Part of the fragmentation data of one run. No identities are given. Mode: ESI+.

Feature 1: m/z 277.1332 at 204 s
# M/Z  I(rel)
105.034  1000
121.102  575
177.011  525
178.063  850
193.082  575
199.142  525
200.093  700
209.105  575
225.082  675
227.112  650
231.090  650
235.130  700
243.124  775
249.065  550
257.250  550
261.144  975
275.130  625
275.197  725

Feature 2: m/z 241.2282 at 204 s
# M/Z  I(rel)
109.101  558
123.116  477
137.130  302
138.090  314
163.077  1000
173.050  407
187.110  314
193.090  581
201.107  500
205.099  291
205.165  291
209.074  314
223.152  500
225.115  291
237.064  291
239.088  419
239.130  465
239.162  500

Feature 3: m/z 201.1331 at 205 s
# M/Z  I(rel)
93.036  31
101.059  585
102.065  34
109.100  46
111.044  1000
112.048  109
120.021  31
121.102  31
123.080  47
125.048  30
129.055  704
130.058  73
141.937  31
147.064  53
149.073  30
179.056  30
181.086  38
183.100  117

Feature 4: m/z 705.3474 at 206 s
# M/Z  I(rel)
125.059  126
137.057  80
153.055  84
163.070  77
171.112  96
181.050  1000
199.063  134
219.101  155
283.137  89
327.162  77
343.102  412
344.110  173
345.168  70
363.211  101
365.135  482
525.313  68
548.302  77
670.685  70

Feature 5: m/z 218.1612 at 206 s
# M/Z  I(rel)
101.063  91
109.031  37
111.044  218
112.047  46
115.053  37
129.055  249
130.062  69
133.051  42
138.100  42
153.093  34
156.049  46
157.067  44
162.110  36
176.076  42
183.102  105
188.088  36
201.112  1000
202.114  127

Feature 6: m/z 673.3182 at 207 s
# M/Z  I(rel)
137.061  46
140.046  42
153.055  91
171.066  34
181.049  1000
182.053  113
199.060  67
227.107  29
239.129  23
313.092  73
314.094  27
325.090  59
331.153  172
332.156  65
343.102  248
344.107  59
344.156  31
439.171  40

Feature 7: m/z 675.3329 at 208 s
# M/Z  I(rel)
125.058  54
133.063  69
137.059  106
151.039  1000
152.044  133
163.076  84
169.050  142
181.049  319
182.052  52
295.081  101
313.091  770
314.095  174
327.161  133
337.105  67
343.099  75
361.172  56
365.136  181
369.168  69

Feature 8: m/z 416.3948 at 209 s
# M/Z  I(rel)
98.097  1000
102.069  358
107.082  407
137.057  469
147.082  543
187.023  321
209.116  482
223.131  346
227.085  321
243.056  444
260.182  358
264.095  321
307.189  444
333.262  333
361.241  395
382.288  407
400.312  420
414.223  370

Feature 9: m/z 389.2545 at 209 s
# M/Z  I(rel)
107.043  866
112.988  1000
124.120  834
168.106  800
173.063  800
182.182  900
224.066  800
229.125  866
247.092  866
251.078  767
271.133  767
277.175  834
292.055  934
292.238  767
295.251  966
314.681  900
341.189  767
355.152  800

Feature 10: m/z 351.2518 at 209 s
# M/Z  I(rel)
107.084  431
109.072  431
110.057  431
113.095  414
136.082  448
141.097  465
179.109  448
183.136  758
194.082  517
203.037  431
209.151  689
214.070  431
251.125  603
263.130  448
295.117  483
315.178  431
317.087  448
349.197  1000

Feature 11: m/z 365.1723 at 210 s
# M/Z  I(rel)
102.067  284
117.056  663
124.077  274
155.053  284
175.027  295
185.068  284
188.069  274
191.154  263
192.098  326
210.066  316
225.097  274
243.096  463
252.125  284
277.138  274
281.100  326
292.193  410
341.134  274
363.177  1000

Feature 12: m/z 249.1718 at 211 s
# M/Z  I(rel)
105.031  581
123.042  535
154.086  558
155.107  511
163.076  581
174.061  535
175.133  535
176.081  511
182.075  628
196.098  558
200.113  558
205.071  511
206.080  558
211.062  558
215.099  1000
229.074  535
247.093  697
247.137  581

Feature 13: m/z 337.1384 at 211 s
# M/Z  I(rel)
91.058  201
105.069  158
137.092  146
147.126  140
179.067  146
179.112  146
233.159  177
235.127  165
249.104  171
250.102  165
251.128  171
252.121  177
259.117  183
275.182  146
281.110  201
287.132  158
321.163  146
335.183  1000

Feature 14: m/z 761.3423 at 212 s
# M/Z  I(rel)
131.086  85
167.070  76
181.049  1000
182.052  114
199.061  89
205.086  201
217.085  122
235.095  103
249.106  98
265.108  148
284.118  70
325.090  94
330.105  90
343.100  720
344.102  135
401.159  517
402.160  111
751.939  72

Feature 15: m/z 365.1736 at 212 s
# M/Z  I(rel)
105.032  436
121.010  436
131.070  455
167.112  545
195.098  727
209.068  473
225.114  727
231.120  436
232.078  436
234.984  436
243.099  782
251.200  527
289.113  473
326.231  673
327.183  455
332.203  600
352.313  509
363.177  1000

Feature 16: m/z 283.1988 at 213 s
# M/Z  I(rel)
105.073  51
107.049  1000
107.082  40
108.053  108
109.066  55
121.067  48
125.099  72
131.050  68
133.064  71
147.081  75
163.112  46
189.126  280
190.129  44
211.073  74
223.094  42
250.152  39
265.138  54
281.150  106

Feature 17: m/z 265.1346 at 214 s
# M/Z  I(rel)
102.047  82
115.054  262
135.114  81
145.064  163
147.045  134
156.060  81
173.060  649
174.060  84
175.040  101
187.076  103
190.062  560
203.071  303
204.080  75
205.087  1000
206.090  137
217.084  329
235.097  158
236.104  98

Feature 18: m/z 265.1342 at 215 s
# M/Z  I(rel)
105.032  112
115.054  119
116.059  106
133.060  119
145.067  146
147.043  158
155.060  109
173.060  696
174.060  112
187.076  122
190.063  334
203.071  94
205.087  1000
206.090  100
217.085  188
219.103  231
235.102  182
263.130  216

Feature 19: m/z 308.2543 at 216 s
# M/Z  I(rel)
93.071  348
94.066  707
122.060  977
123.068  652
125.054  393
136.076  1000
149.083  360
150.092  494
155.102  404
179.131  371
183.109  360
192.137  674
233.156  382
237.165  326
261.183  348
290.212  461
293.215  483
294.066  337

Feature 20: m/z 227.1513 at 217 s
# M/Z  I(rel)
93.070  62
95.085  85
107.085  149
116.060  66
119.084  106
135.117  657
139.075  81
145.101  140
146.102  100
149.063  74
153.089  62
163.111  1000
164.114  170
181.122  396
191.145  94
207.137  83
209.117  568
210.122  153

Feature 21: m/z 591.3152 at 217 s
# M/Z  I(rel)
193.083  69
202.101  64
203.111  64
206.080  69
217.042  74
241.110  67
249.108  164
321.806  72
365.136  1000
365.194  95
366.140  185
367.148  133
368.178  87
487.198  69
490.834  69
555.261  67
572.935  72
589.315  67

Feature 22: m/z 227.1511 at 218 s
# M/Z  I(rel)
91.054  109
97.030  117
107.085  111
109.101  123
121.065  123
134.104  117
135.116  443
145.100  174
149.059  226
151.111  140
153.093  111
163.111  1000
163.943  100
164.113  166
181.122  649
209.118  455
209.152  120
210.120  94

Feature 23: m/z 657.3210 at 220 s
# M/Z  I(rel)
105.069  100
121.069  115
133.064  190
153.055  156
181.049  1000
182.054  171
199.060  115
307.071  90
307.198  100
317.186  106
321.147  128
322.153  134
325.088  174
339.160  106
343.101  442
392.224  93
405.173  93
407.269  100

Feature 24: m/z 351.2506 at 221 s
# M/Z  I(rel)
102.069  183
109.106  183
116.987  169
123.083  190
149.056  190
227.067  183
243.099  169
252.105  176
263.081  176
263.137  176
268.131  176
272.102  204
315.214  176
333.117  176
333.210  338
335.194  176
335.227  197
349.197  1000

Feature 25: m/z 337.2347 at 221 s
# M/Z  I(rel)
99.042  356
111.904  288
125.063  383
125.094  301
134.069  315
157.988  315
191.090  301
195.069  438
253.107  329
267.151  370
272.070  329
285.145  329
301.221  356
306.079  301
317.183  329
321.158  356
328.219  356
335.188  1000

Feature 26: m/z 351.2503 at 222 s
# M/Z  I(rel)
117.054  139
133.099  120
147.082  115
159.160  125
187.145  120
198.135  111
203.097  120
206.123  111
213.141  120
235.133  125
251.118  135
286.082  115
333.205  130
334.214  115
337.165  130
349.126  168
349.160  135
349.200  1000

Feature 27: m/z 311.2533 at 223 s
# M/Z  I(rel)
125.095  286
149.063  234
155.108  228
189.124  217
193.122  352
193.159  486
194.162  200
207.137  197
209.118  393
211.169  1000
223.174  186
257.188  262
259.167  217
275.200  666
277.144  224
277.181  228
293.213  704
295.191  200

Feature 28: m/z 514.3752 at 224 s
# M/Z  I(rel)
97.103  90
133.087  151
162.006  90
188.103  90
209.153  130
215.128  1000
216.129  107
307.102  94
313.166  90
358.151  94
391.234  151
415.227  117
479.285  545
480.291  107
497.296  264
511.607  144
512.286  137
512.325  100

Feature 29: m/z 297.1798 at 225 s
# M/Z  I(rel)
99.082  185
123.083  166
128.062  208
181.064  185
189.069  328
193.064  182
199.074  237
209.115  328
210.119  221
211.078  322
213.090  266
218.072  234
223.075  263
235.074  195
237.091  640
279.140  1000
280.141  276
295.181  179

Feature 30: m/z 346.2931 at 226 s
# M/Z  I(rel)
105.034  165
105.070  189
151.109  113
163.074  210
163.116  107
164.077  155
169.120  137
171.111  158
189.130  241
211.171  656
257.189  117
275.200  282
276.106  110
293.211  457
310.244  179
311.181  113
311.220  1000
312.227  186

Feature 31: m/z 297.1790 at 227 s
# M/Z  I(rel)
99.079  149
125.097  159
199.074  424
209.119  391
211.075  348
218.079  163
219.081  257
223.077  391
225.092  221
237.091  583
238.095  326
245.150  264
246.100  196
257.250  170
261.124  228
279.137  1000
280.141  254
295.185  156

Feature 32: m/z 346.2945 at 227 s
# M/Z  I(rel)
123.079  112
127.111  130
133.100  130
149.098  133
163.077  214
164.078  199
189.121  112
193.161  305
207.139  115
211.170  483
212.172  154
235.210  103
275.200  227
293.212  586
294.217  317
310.235  190
311.222  1000
312.223  175

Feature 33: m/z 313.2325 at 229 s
# M/Z  I(rel)
105.034  475
123.081  111
125.096  93
141.092  155
143.075  93
149.059  1000
149.097  108
150.063  175
155.105  108
193.151  117
209.116  219
211.165  99
217.153  90
233.187  117
249.109  90
257.191  131
275.197  114
295.194  99

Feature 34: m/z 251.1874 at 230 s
# M/Z  I(rel)
105.035  524
129.070  619
163.145  452
210.118  572
223.082  452
233.154  476
235.137  857
249.137  1000
249.169  548

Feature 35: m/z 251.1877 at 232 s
# M/Z  I(rel)
91.058  276
107.084  310
109.066  241
109.104  276
115.055  253
121.100  241
141.069  241
151.110  241
166.917  264
175.117  264
189.120  264
192.012  253
197.010  253
233.154  724
235.137  264
237.086  264
239.117  310
249.145  1000

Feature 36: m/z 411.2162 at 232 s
# M/Z  I(rel)
125.097  110
163.041  92
199.130  187
213.113  95
217.083  1000
218.085  278
223.086  92
233.117  125
235.091  114
260.101  95
291.121  143
351.138  179
353.677  106
374.231  114
377.235  143
393.252  95
409.210  179
409.254  161

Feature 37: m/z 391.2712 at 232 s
# M/Z  I(rel)
111.079  77
147.044  54
157.086  218
167.074  51
203.128  91
213.110  142
217.143  224
218.146  68
231.123  383
232.129  147
245.135  142
348.217  45
355.213  406
356.216  74
373.222  1000
374.225  247
375.220  77
389.194  116

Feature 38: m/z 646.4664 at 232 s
# M/Z  I(rel)
110.071  332
129.103  409
131.109  216
132.102  697
159.113  207
167.071  226
186.123  389
215.130  1000
222.124  250
226.118  207
231.171  284
253.091  534
337.102  298
611.367  423
612.758  250
615.057  216
627.056  269
629.371  394

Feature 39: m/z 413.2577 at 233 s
# M/Z  I(rel)
92.057  389
114.048  361
116.062  347
149.096  569
170.065  375
189.092  375
195.099  584
208.126  403
217.080  472
221.075  444
232.104  347
244.126  375
250.108  375
254.127  361
269.101  417
293.150  361
307.119  417
411.164  1000

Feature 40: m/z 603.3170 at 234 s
# M/Z  I(rel)
125.096  32
177.109  33
193.124  43
206.106  33
227.130  31
251.818  35
261.110  172
301.190  32
312.779  31
325.207  35
329.874  32
345.159  33
352.216  55
365.135  1000
366.139  188
367.148  57
517.175  32
597.429  32

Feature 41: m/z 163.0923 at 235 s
# M/Z  I(rel)
100.969  38
105.033  1000
105.075  40
106.038  150
114.859  43
116.964  40
119.093  40
125.095  45
126.963  55
127.093  45
137.095  38
139.985  43
140.077  53
147.118  34
159.052  38

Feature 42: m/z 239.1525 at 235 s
# M/Z  I(rel)
94.065  22
101.059  26
104.953  23
105.034  661
106.036  56
123.090  24
150.144  25
153.133  23
159.117  24
163.076  1000
164.079  152
180.071  25
183.048  26
191.055  22
199.139  22
215.070  29
221.111  22
226.122  27

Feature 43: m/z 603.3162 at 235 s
# M/Z  I(rel)
102.067  80
105.039  77
136.084  69
157.102  69
158.068  72
181.045  69
261.111  120
293.181  80
301.843  85
365.137  1000
366.138  319
367.145  96
373.084  69
415.212  80
473.261  69
561.011  72
567.358  74
594.289  74

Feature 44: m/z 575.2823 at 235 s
# M/Z  I(rel)
224.141  93
233.077  90
238.088  93
261.106  245
262.110  190
274.134  100
335.182  152
337.106  1000
338.109  379
341.138  131
349.191  124
365.135  572
366.130  241
491.354  93
554.260  93
565.820  117
572.622  110
575.284  121

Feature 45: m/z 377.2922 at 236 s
# M/Z  I(rel)
93.069  99
125.098  177
137.097  64
141.090  96
143.105  248
149.057  87
199.132  76
217.142  548
218.146  170
267.198  119
268.192  71
285.196  83
352.094  69
354.197  64
359.244  1000
360.247  323
375.179  117
375.212  64

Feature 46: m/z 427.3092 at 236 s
# M/Z  I(rel)
109.102  622
119.091  622
139.116  649
181.084  622
198.147  676
211.125  622
235.085  838
237.095  676
239.132  730
257.092  622
274.206  649
275.169  649
277.029  649
303.164  649
340.147  676
385.115  703
413.234  946
425.244  1000

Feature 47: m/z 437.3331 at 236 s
# M/Z  I(rel)
97.066  341
112.087  280
147.078  305
180.007  280
195.144  305
223.142  402
233.065  293
233.156  293
242.145  280
264.167  293
285.088  280
298.141  280
318.126  305
322.281  341
335.182  305
405.122  341
421.356  366
435.243  1000

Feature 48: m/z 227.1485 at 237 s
# M/Z  I(rel)
105.035  667
107.088  530
121.104  608
125.097  510
127.072  608
136.079  451
149.058  1000
149.137  451
163.943  431
167.145  510
173.089  451
181.121  510
183.093  667
191.106  569
193.080  451
198.107  471
208.094  530
209.150  824

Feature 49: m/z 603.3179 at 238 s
# M/Z  I(rel)
97.064  34
105.030  38
105.067  54
116.064  36
191.823  33
197.013  51
204.147  55
261.110  223
262.110  46
263.125  39
363.178  36
365.136  1000
366.136  293
367.067  36
367.143  36
367.205  38
453.443  36
594.866  41

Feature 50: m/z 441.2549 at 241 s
# M/Z  I(rel)
113.060  750
117.091  861
132.106  667
133.109  917
139.081  694
149.073  722
149.127  694
183.107  750
203.134  667
204.062  806
246.138  694
270.146  694
284.108  694
293.205  722
407.186  750
439.211  1000
439.224  806
439.257  833

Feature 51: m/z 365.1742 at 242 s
# M/Z  I(rel)
99.079  481
107.082  481
113.060  481
151.071  500
167.040  500
167.117  462
205.082  462
235.097  462
243.100  462
248.128  500
301.739  519
321.090  462
340.147  462
341.095  577
349.206  462
358.660  462
363.179  596
363.218  1000

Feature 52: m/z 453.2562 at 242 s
# M/Z  I(rel)
113.064  177
119.084  124
139.041  115
156.072  181
183.097  119
193.124  111
199.060  111
253.218  111
261.112  208
283.154  164
286.032  115
297.134  128
302.150  137
305.213  119
310.172  115
433.206  1000
434.208  257
451.265  580

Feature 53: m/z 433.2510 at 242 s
# M/Z  I(rel)
97.099  189
99.086  258
111.045  318
113.059  280
121.104  242
125.063  189
127.076  235
154.949  205
155.071  1000
156.074  493
163.112  205
173.081  508
213.118  212
215.131  280
217.106  242
245.133  258
295.158  197
389.180  757

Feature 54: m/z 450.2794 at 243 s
# M/Z  I(rel)
98.107  37
113.059  50
127.076  42
139.045  40
155.070  141
156.076  40
173.078  52
217.110  48
221.146  37
223.091  41
245.134  43
333.676  41
335.186  47
389.173  56
407.173  45
433.207  1000
434.212  213
447.292  42

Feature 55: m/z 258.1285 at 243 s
# M/Z  I(rel)
105.034  180
117.091  182
160.989  28
163.076  1000
164.079  162
179.002  35
197.014  37
197.083  34
206.087  38
215.023  22
239.128  920
240.131  196
241.136  31

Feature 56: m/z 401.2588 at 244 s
# M/Z  I(rel)
125.097  352
157.084  279
163.076  388
171.104  303
175.095  358
189.111  170
207.069  164
213.112  412
214.056  158
217.141  224
227.131  1000
258.102  297
265.101  164
302.278  164
305.185  158
383.219  358
387.236  194
387.279  164

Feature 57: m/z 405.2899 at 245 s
# M/Z  I(rel)
107.085  97
125.095  86
143.108  50
153.097  36
171.102  167
189.114  142
213.114  58
217.144  926
218.146  72
227.129  336
245.139  802
246.141  88
295.193  102
369.228  387
370.230  128
387.238  1000
388.241  203
389.246  48

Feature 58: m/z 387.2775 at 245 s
# M/Z  I(rel)
105.034  951
125.095  695
171.102  1000
189.114  720
190.119  671
195.108  366
227.130  488
228.135  415
245.137  427
258.107  622
267.083  622
269.140  378
271.107  354
289.174  500
295.195  390
369.226  451
370.245  439
371.204  659

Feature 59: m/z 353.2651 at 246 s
# M/Z  I(rel)
121.065  329
131.086  268
145.100  317
151.110  293
162.120  281
167.143  281
191.074  317
234.089  281
234.116  354
236.080  366
239.160  305
257.054  317
258.101  500
285.138  329
324.168  281
333.177  281
337.168  317
351.211  1000

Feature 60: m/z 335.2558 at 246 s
# M/Z  I(rel)
100.925  305
122.062  293
149.060  1000
150.062  390
169.017  293
197.127  293
201.099  293
233.211  329
237.184  427
243.065  305
248.156  305
252.165  293
289.194  293
308.043  342
321.161  293
325.659  317
333.169  792
333.206  415

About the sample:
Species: Homo sapiens
Instrument: maXis
Run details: material: skin swab
Data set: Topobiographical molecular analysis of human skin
